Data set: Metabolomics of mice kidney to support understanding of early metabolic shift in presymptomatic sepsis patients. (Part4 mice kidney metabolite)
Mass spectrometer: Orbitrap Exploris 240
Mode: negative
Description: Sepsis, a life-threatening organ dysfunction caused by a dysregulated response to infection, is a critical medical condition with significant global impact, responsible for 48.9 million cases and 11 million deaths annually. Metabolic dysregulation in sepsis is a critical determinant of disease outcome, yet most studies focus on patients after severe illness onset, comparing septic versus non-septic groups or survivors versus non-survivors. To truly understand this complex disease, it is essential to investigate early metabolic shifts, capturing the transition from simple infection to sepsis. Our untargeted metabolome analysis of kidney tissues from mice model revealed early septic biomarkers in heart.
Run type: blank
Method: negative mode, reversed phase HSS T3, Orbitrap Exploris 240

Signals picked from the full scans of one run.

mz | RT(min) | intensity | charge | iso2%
622.707 | 7.15 | 3.3e4 | - | -
327.831 | 7.15 | 3.2e4 | - | -
524.775 | 7.16 | 2.9e4 | - | -
227.901 | 7.16 | 2.8e4 | - | -
239.870 | 7.16 | 2.2e4 | - | -
100.954 | 7.16 | 2.1e4 | - | -
214.880 | 7.16 | 2.1e4 | - | -
271.893 | 7.19 | 3.6e4 | - | -
430.020 | 7.19 | 3.1e4 | - | -
190.934 | 7.19 | 2.8e4 | - | -
251.852 | 7.19 | 2.7e4 | - | -
216.883 | 7.19 | 2.6e4 | - | -
212.921 | 7.19 | 2.5e4 | - | -
484.834 | 7.19 | 2.4e4 | - | -
318.872 | 7.19 | 2.3e4 | - | -
530.791 | 7.19 | 2.2e4 | - | -
519.778 | 7.19 | 2.1e4 | - | -
159.869 | 7.20 | 4.9e4 | - | -
88.933 | 7.20 | 3.4e4 | - | -
193.951 | 7.20 | 2.9e4 | - | -
321.872 | 7.20 | 2.9e4 | - | -
178.872 | 7.20 | 2.8e4 | - | -
205.014 | 7.20 | 2.8e4 | - | -
124.891 | 7.20 | 2.7e4 | - | -
406.012 | 7.20 | 2.4e4 | - | -
151.884 | 7.21 | 3.6e4 | - | -
195.904 | 7.21 | 3.5e4 | - | -
324.835 | 7.21 | 3.1e4 | - | -
114.949 | 7.21 | 2.8e4 | - | -
288.937 | 7.21 | 2.6e4 | - | -
140.919 | 7.21 | 2.2e4 | - | -
267.934 | 7.21 | 2.0e4 | - | -
176.909 | 7.22 | 3.0e4 | - | -
324.881 | 7.22 | 2.7e4 | - | -
222.985 | 7.22 | 2.0e4 | - | -
121.923 | 7.22 | 2.0e4 | - | -
161.894 | 7.23 | 3.3e4 | - | -
187.904 | 7.23 | 2.6e4 | - | -
174.865 | 7.23 | 2.4e4 | - | -
163.978 | 7.23 | 2.4e4 | - | -
153.913 | 7.23 | 2.4e4 | - | -
129.940 | 7.23 | 2.0e4 | - | -
679.705 | 7.23 | 2.0e4 | - | -
211.098 | 7.24 | 7.9e4 | - | -
328.948 | 7.24 | 3.3e4 | - | -
458.862 | 7.24 | 2.9e4 | - | -
747.692 | 7.24 | 2.6e4 | - | -
266.896 | 7.24 | 2.6e4 | - | -
221.940 | 7.24 | 2.2e4 | - | -
221.954 | 7.24 | 2.2e4 | - | -
129.933 | 7.24 | 2.1e4 | - | -
793.691 | 7.24 | 2.1e4 | - | -
624.706 | 7.25 | 3.1e4 | - | -
292.869 | 7.25 | 3.0e4 | - | -
318.919 | 7.25 | 2.9e4 | - | -
132.923 | 7.25 | 2.4e4 | - | -
390.874 | 7.25 | 2.3e4 | - | -
377.951 | 7.26 | 9.1e4 | - | -
297.939 | 7.26 | 7.6e4 | - | -
353.970 | 7.26 | 6.9e4 | - | -
343.941 | 7.26 | 6.4e4 | - | -
146.966 | 7.26 | 5.7e4 | - | -
326.953 | 7.26 | 5.3e4 | - | -
265.973 | 7.26 | 5.2e4 | - | -
84.991 | 7.26 | 4.8e4 | - | -
556.719 | 7.26 | 3.6e4 | - | -
307.968 | 7.27 | 9.8e4 | - | -
494.878 | 7.27 | 4.6e4 | - | -
511.818 | 7.27 | 2.7e4 | - | -
365.903 | 7.29 | 9.1e4 | - | -
375.932 | 7.29 | 8.3e4 | - | -
332.020 | 7.29 | 8.3e4 | - | -
224.028 | 7.29 | 7.4e4 | - | -
270.020 | 7.29 | 6.9e4 | - | -
323.961 | 7.29 | 6.6e4 | - | -
125.097 | 7.29 | 5.2e4 | - | -
383.963 | 7.29 | 4.5e4 | - | -
327.932 | 7.29 | 4.4e4 | - | -
203.074 | 7.29 | 3.6e4 | - | -
230.986 | 7.29 | 3.2e4 | - | -
611.718 | 7.29 | 2.7e4 | - | -
517.779 | 7.29 | 2.6e4 | - | -
328.891 | 7.29 | 2.1e4 | - | -
337.961 | 7.30 | 5.8e4 | - | -
168.989 | 7.30 | 2.5e4 | - | -
155.071 | 7.31 | 5.0e4 | - | -
277.908 | 7.31 | 4.5e4 | - | -
214.926 | 7.31 | 2.1e4 | - | -
327.994 | 7.32 | 7.4e4 | - | -
329.991 | 7.32 | 5.6e4 | - | -
332.057 | 7.32 | 3.9e4 | - | -
455.786 | 7.32 | 2.3e4 | - | -
297.864 | 7.32 | 2.2e4 | - | -
174.908 | 7.32 | 2.2e4 | - | -
362.031 | 7.33 | 7.8e4 | - | -
152.978 | 7.33 | 4.9e4 | - | -
660.825 | 7.33 | 2.5e4 | - | -
160.935 | 7.33 | 2.1e4 | - | -
202.929 | 7.33 | 2.0e4 | - | -
392.907 | 7.34 | 2.3e4 | - | -
316.875 | 7.36 | 7.1e4 | - | -
102.957 | 7.36 | 4.8e4 | - | -
193.951 | 7.36 | 2.8e4 | - | -
464.803 | 7.36 | 2.7e4 | - | -
204.018 | 7.36 | 2.5e4 | - | -
212.921 | 7.36 | 2.2e4 | - | -
622.707 | 7.37 | 3.0e4 | - | -
220.814 | 7.37 | 2.4e4 | - | -
305.870 | 7.37 | 2.3e4 | - | -
650.868 | 7.37 | 2.0e4 | - | -
357.197 | 7.38 | 6.4e4 | - | -
136.984 | 7.38 | 2.8e4 | - | -
480.774 | 7.38 | 2.1e4 | - | -
232.840 | 7.38 | 2.0e4 | - | -
357.008 | 7.40 | 7.6e4 | - | -
323.962 | 7.40 | 5.6e4 | - | -
224.027 | 7.40 | 5.3e4 | - | -
462.805 | 7.40 | 5.1e4 | - | -
89.941 | 7.40 | 2.8e4 | - | -
524.775 | 7.40 | 2.5e4 | - | -
388.910 | 7.41 | 7.7e4 | - | -
373.936 | 7.41 | 7.0e4 | - | -
530.792 | 7.41 | 2.5e4 | - | -
343.893 | 7.41 | 2.5e4 | - | -
446.833 | 7.41 | 2.1e4 | - | -
388.891 | 7.41 | 2.0e4 | - | -
185.082 | 7.42 | 2.8e4 | - | -
395.893 | 7.42 | 2.8e4 | - | -
206.855 | 7.42 | 2.7e4 | - | -
445.832 | 7.42 | 2.6e4 | - | -
147.942 | 7.42 | 2.1e4 | - | -
263.866 | 7.43 | 3.4e4 | - | -
130.984 | 7.43 | 3.1e4 | - | -
140.919 | 7.43 | 2.7e4 | - | -
201.957 | 7.44 | 2.7e4 | - | -
219.833 | 7.44 | 2.6e4 | - | -
301.815 | 7.44 | 2.3e4 | - | -
357.922 | 7.45 | 3.0e4 | - | -
103.040 | 7.46 | 2.9e4 | - | -
525.772 | 7.46 | 2.9e4 | - | -
305.871 | 7.46 | 2.0e4 | - | -
622.707 | 7.47 | 2.7e4 | - | -
173.910 | 7.47 | 2.4e4 | - | -
136.906 | 7.47 | 2.4e4 | - | -
190.933 | 7.48 | 3.1e4 | - | -
312.851 | 7.48 | 2.8e4 | - | -
611.718 | 7.48 | 2.5e4 | - | -
464.803 | 7.48 | 2.5e4 | - | -
500.784 | 7.48 | 2.3e4 | - | -
294.880 | 7.48 | 2.2e4 | - | -
136.984 | 7.49 | 2.6e4 | - | -
305.860 | 7.49 | 2.6e4 | - | -
644.850 | 7.49 | 2.3e4 | - | -
365.885 | 7.49 | 2.2e4 | - | -
266.896 | 7.51 | 2.7e4 | - | -
160.935 | 7.51 | 2.6e4 | - | -
455.786 | 7.51 | 2.3e4 | - | -
330.827 | 7.51 | 2.3e4 | - | -
168.103 | 7.52 | 5.5e4 | - | -
178.904 | 7.53 | 2.2e4 | - | -
489.826 | 7.53 | 2.1e4 | - | -
129.976 | 7.54 | 9.6e4 | - | -
185.118 | 7.54 | 4.0e4 | - | -
101.981 | 7.55 | 4.9e4 | - | -
168.989 | 7.56 | 2.9e4 | - | -
117.913 | 7.56 | 2.7e4 | - | -
212.920 | 7.56 | 2.4e4 | - | -
474.781 | 7.56 | 2.2e4 | - | -
170.911 | 7.56 | 2.2e4 | - | -
754.739 | 7.56 | 2.1e4 | - | -
417.213 | 7.57 | 3.1e4 | - | -
306.919 | 7.57 | 2.7e4 | - | -
391.945 | 7.58 | 3.5e4 | - | -
186.934 | 7.58 | 2.8e4 | - | -
412.852 | 7.58 | 2.8e4 | - | -
216.883 | 7.58 | 2.4e4 | - | -
418.846 | 7.58 | 2.1e4 | - | -
152.035 | 7.59 | 7.4e4 | - | -
669.750 | 7.59 | 2.8e4 | - | -
451.808 | 7.59 | 2.2e4 | - | -
673.742 | 7.59 | 2.0e4 | - | -
494.816 | 7.60 | 2.7e4 | - | -
350.858 | 7.60 | 2.6e4 | - | -
260.902 | 7.60 | 2.4e4 | - | -
544.818 | 7.62 | 2.9e4 | - | -
238.931 | 7.62 | 2.3e4 | - | -
126.905 | 7.63 | 2.6e4 | - | -
793.690 | 7.63 | 2.4e4 | - | -
208.922 | 7.63 | 2.3e4 | - | -
206.855 | 7.63 | 2.2e4 | - | -
403.953 | 7.64 | 3.5e4 | - | -
215.922 | 7.64 | 3.4e4 | - | -
83.952 | 7.64 | 2.5e4 | - | -
248.922 | 7.64 | 2.4e4 | - | -
531.755 | 7.64 | 2.1e4 | - | -
305.860 | 7.64 | 2.0e4 | - | -
389.948 | 7.65 | 9.5e4 | - | -
158.939 | 7.65 | 4.1e4 | - | -
591.763 | 7.65 | 3.0e4 | - | -
406.862 | 7.65 | 2.8e4 | - | -
325.833 | 7.65 | 2.8e4 | - | -
100.929 | 7.65 | 2.7e4 | - | -
678.796 | 7.65 | 2.6e4 | - | -
157.863 | 7.65 | 2.3e4 | - | -
297.925 | 7.65 | 2.3e4 | - | -
436.132 | 7.65 | 2.1e4 | - | -
270.971 | 7.66 | 2.2e4 | - | -
386.860 | 7.67 | 3.0e4 | - | -
576.862 | 7.67 | 3.0e4 | - | -
144.910 | 7.67 | 2.5e4 | - | -
586.818 | 7.67 | 2.0e4 | - | -
299.198 | 7.68 | 7.8e4 | - | -
202.929 | 7.68 | 3.9e4 | - | -
117.929 | 7.68 | 3.4e4 | - | -
124.891 | 7.68 | 3.1e4 | - | -
313.837 | 7.68 | 2.8e4 | - | -
329.085 | 7.69 | 8.7e4 | - | -
431.229 | 7.69 | 8.1e4 | - | -
185.911 | 7.69 | 3.7e4 | - | -
402.867 | 7.69 | 3.3e4 | - | -
396.877 | 7.69 | 2.4e4 | - | -
452.849 | 7.69 | 2.2e4 | - | -
200.852 | 7.69 | 2.0e4 | - | -
230.869 | 7.70 | 4.0e4 | - | -
679.704 | 7.70 | 2.8e4 | - | -
128.950 | 7.70 | 2.4e4 | - | -
532.867 | 7.70 | 2.3e4 | - | -
377.070 | 7.71 | 7.9e4 | - | -
173.118 | 7.71 | 3.7e4 | - | -
210.916 | 7.71 | 2.9e4 | - | -
343.893 | 7.71 | 2.7e4 | - | -
474.192 | 7.71 | 2.6e4 | - | -
619.767 | 7.71 | 2.3e4 | - | -
199.134 | 7.73 | 9.4e4 | - | -
511.819 | 7.73 | 3.7e4 | - | -
414.850 | 7.73 | 3.3e4 | - | -
519.778 | 7.73 | 3.1e4 | - | -
162.934 | 7.73 | 2.9e4 | - | -
744.784 | 7.73 | 2.3e4 | - | -
281.027 | 7.74 | 9.6e4 | - | -
481.962 | 7.74 | 9.0e4 | - | -
298.047 | 7.74 | 8.5e4 | - | -
411.979 | 7.74 | 7.8e4 | - | -
457.982 | 7.74 | 6.6e4 | - | -
397.980 | 7.74 | 6.2e4 | - | -
429.050 | 7.74 | 3.6e4 | - | -
256.867 | 7.74 | 3.0e4 | - | -
190.923 | 7.74 | 2.3e4 | - | -
670.779 | 7.75 | 4.3e4 | - | -
159.947 | 7.75 | 4.1e4 | - | -
141.936 | 7.75 | 3.4e4 | - | -
604.792 | 7.75 | 2.3e4 | - | -
308.863 | 7.75 | 2.1e4 | - | -
598.854 | 7.76 | 4.9e4 | - | -
126.874 | 7.76 | 3.5e4 | - | -
161.894 | 7.76 | 3.1e4 | - | -
176.949 | 7.76 | 2.8e4 | - | -
187.873 | 7.76 | 2.7e4 | - | -
321.872 | 7.76 | 2.4e4 | - | -
197.939 | 7.76 | 2.3e4 | - | -
610.810 | 7.77 | 5.6e4 | - | -
148.939 | 7.77 | 3.5e4 | - | -
327.164 | 7.77 | 2.6e4 | - | -
530.866 | 7.78 | 6.2e4 | - | -
165.933 | 7.78 | 3.7e4 | - | -
650.868 | 7.78 | 3.3e4 | - | -
527.807 | 7.78 | 2.9e4 | - | -
328.904 | 7.79 | 9.5e4 | - | -
523.774 | 7.79 | 5.7e4 | - | -
253.144 | 7.79 | 4.6e4 | - | -
110.976 | 7.79 | 3.4e4 | - | -
100.926 | 7.79 | 3.2e4 | - | -
306.909 | 7.79 | 2.7e4 | - | -
404.846 | 7.80 | 9.6e4 | - | -
542.822 | 7.80 | 7.4e4 | - | -
622.708 | 7.80 | 3.7e4 | - | -
166.051 | 7.80 | 3.3e4 | - | -
302.874 | 7.80 | 3.3e4 | - | -
357.922 | 7.80 | 3.1e4 | - | -
455.786 | 7.80 | 2.7e4 | - | -
226.966 | 7.81 | 8.5e4 | - | -
608.809 | 7.81 | 6.8e4 | - | -
601.762 | 7.81 | 5.9e4 | - | -
266.919 | 7.81 | 5.5e4 | - | -
406.846 | 7.81 | 5.5e4 | - | -
260.916 | 7.81 | 5.3e4 | - | -
334.907 | 7.81 | 4.8e4 | - | -
588.898 | 7.81 | 4.3e4 | - | -
87.925 | 7.81 | 3.7e4 | - | -
525.772 | 7.81 | 3.5e4 | - | -
418.846 | 7.81 | 2.8e4 | - | -
630.763 | 7.81 | 2.2e4 | - | -
384.935 | 7.82 | 7.7e4 | - | -
223.028 | 7.82 | 6.4e4 | - | -
686.751 | 7.82 | 5.4e4 | - | -
130.940 | 7.82 | 3.7e4 | - | -
318.872 | 7.82 | 2.8e4 | - | -
790.694 | 7.82 | 2.4e4 | - | -
622.761 | 7.83 | 4.8e4 | - | -
173.118 | 7.83 | 3.5e4 | - | -
257.919 | 7.83 | 3.4e4 | - | -
128.950 | 7.83 | 3.3e4 | - | -
324.908 | 7.83 | 2.8e4 | - | -
215.862 | 7.83 | 2.6e4 | - | -
198.932 | 7.85 | 7.2e4 | - | -
425.170 | 7.85 | 6.8e4 | - | -
130.984 | 7.85 | 4.2e4 | - | -
464.880 | 7.85 | 3.8e4 | - | -
173.955 | 7.85 | 3.5e4 | - | -
271.874 | 7.85 | 3.5e4 | - | -
325.906 | 7.85 | 3.4e4 | - | -
223.901 | 7.86 | 7.5e4 | - | -
556.816 | 7.86 | 5.0e4 | - | -
186.114 | 7.86 | 3.4e4 | - | -
164.836 | 7.86 | 3.4e4 | - | -
251.852 | 7.86 | 3.2e4 | - | -
624.707 | 7.86 | 3.1e4 | - | -
532.868 | 7.86 | 3.0e4 | - | -
200.852 | 7.86 | 2.7e4 | - | -
462.878 | 7.87 | 7.9e4 | - | -
594.837 | 7.88 | 3.3e4 | - | -
195.874 | 7.88 | 3.2e4 | - | -
330.827 | 7.88 | 2.2e4 | - | -
292.869 | 7.89 | 3.3e4 | - | -
315.181 | 7.90 | 8.0e4 | - | -
341.179 | 7.90 | 3.8e4 | - | -
624.755 | 7.90 | 3.3e4 | - | -
187.873 | 7.90 | 3.1e4 | - | -
138.020 | 7.90 | 2.8e4 | - | -
402.163 | 7.90 | 2.5e4 | - | -
266.896 | 7.90 | 2.4e4 | - | -
459.980 | 7.91 | 1.0e5 | - | -
449.951 | 7.91 | 5.9e4 | - | -
144.910 | 7.91 | 3.6e4 | - | -
136.863 | 7.91 | 3.4e4 | - | -
248.922 | 7.91 | 3.0e4 | - | -
588.823 | 7.91 | 3.0e4 | - | -
573.788 | 7.91 | 2.7e4 | - | -
474.192 | 7.91 | 2.3e4 | - | -
117.913 | 7.91 | 2.3e4 | - | -
747.692 | 7.92 | 3.9e4 | - | -
191.946 | 7.92 | 3.3e4 | - | -
205.014 | 7.92 | 2.4e4 | - | -
306.909 | 7.92 | 2.4e4 | - | -
312.850 | 7.92 | 2.0e4 | - | -
231.871 | 7.93 | 2.6e4 | - | -
181.907 | 7.93 | 2.3e4 | - | -
121.923 | 7.94 | 3.1e4 | - | -
172.909 | 7.94 | 2.3e4 | - | -
147.935 | 7.95 | 2.9e4 | - | -
190.888 | 7.95 | 2.8e4 | - | -
223.134 | 7.97 | 9.1e4 | - | -
239.067 | 7.97 | 8.3e4 | - | -
418.041 | 7.97 | 7.1e4 | - | -
88.933 | 7.97 | 5.8e4 | - | -
310.858 | 7.97 | 3.4e4 | - | -
297.925 | 7.97 | 3.1e4 | - | -
679.705 | 7.97 | 2.8e4 | - | -
141.936 | 7.97 | 2.5e4 | - | -
305.861 | 7.97 | 2.3e4 | - | -
269.877 | 7.98 | 6.4e4 | - | -
120.908 | 7.98 | 6.4e4 | - | -
174.908 | 7.98 | 5.5e4 | - | -
231.885 | 7.98 | 4.4e4 | - | -
309.857 | 7.98 | 4.3e4 | - | -
330.899 | 7.98 | 4.1e4 | - | -
390.873 | 7.98 | 3.2e4 | - | -
202.867 | 7.98 | 2.7e4 | - | -
435.206 | 7.99 | 6.0e4 | - | -
505.801 | 7.99 | 4.3e4 | - | -
232.840 | 7.99 | 3.9e4 | - | -
294.869 | 7.99 | 3.7e4 | - | -
146.927 | 7.99 | 2.4e4 | - | -
219.951 | 8.00 | 9.2e4 | - | -
223.901 | 8.00 | 8.9e4 | - | -
342.854 | 8.00 | 4.7e4 | - | -
178.872 | 8.00 | 4.6e4 | - | -
500.784 | 8.00 | 3.3e4 | - | -
75.009 | 8.00 | 3.2e4 | - | -
292.883 | 8.00 | 3.0e4 | - | -
657.749 | 8.00 | 2.9e4 | - | -
327.906 | 8.00 | 2.8e4 | - | -
321.872 | 8.00 | 2.6e4 | - | -
203.074 | 8.00 | 2.6e4 | - | -
349.903 | 8.00 | 2.6e4 | - | -
265.148 | 8.00 | 2.5e4 | - | -
452.923 | 8.01 | 7.3e4 | - | -
195.811 | 8.01 | 3.5e4 | - | -
673.742 | 8.01 | 3.3e4 | - | -
365.885 | 8.01 | 3.1e4 | - | -
597.790 | 8.01 | 3.1e4 | - | -
666.841 | 8.01 | 3.0e4 | - | -
402.163 | 8.01 | 2.8e4 | - | -
527.807 | 8.02 | 3.1e4 | - | -
384.861 | 8.03 | 6.2e4 | - | -
256.867 | 8.03 | 3.4e4 | - | -
519.778 | 8.03 | 3.2e4 | - | -
409.930 | 8.04 | 7.8e4 | - | -
194.082 | 8.04 | 7.3e4 | - | -
304.908 | 8.04 | 6.7e4 | - | -
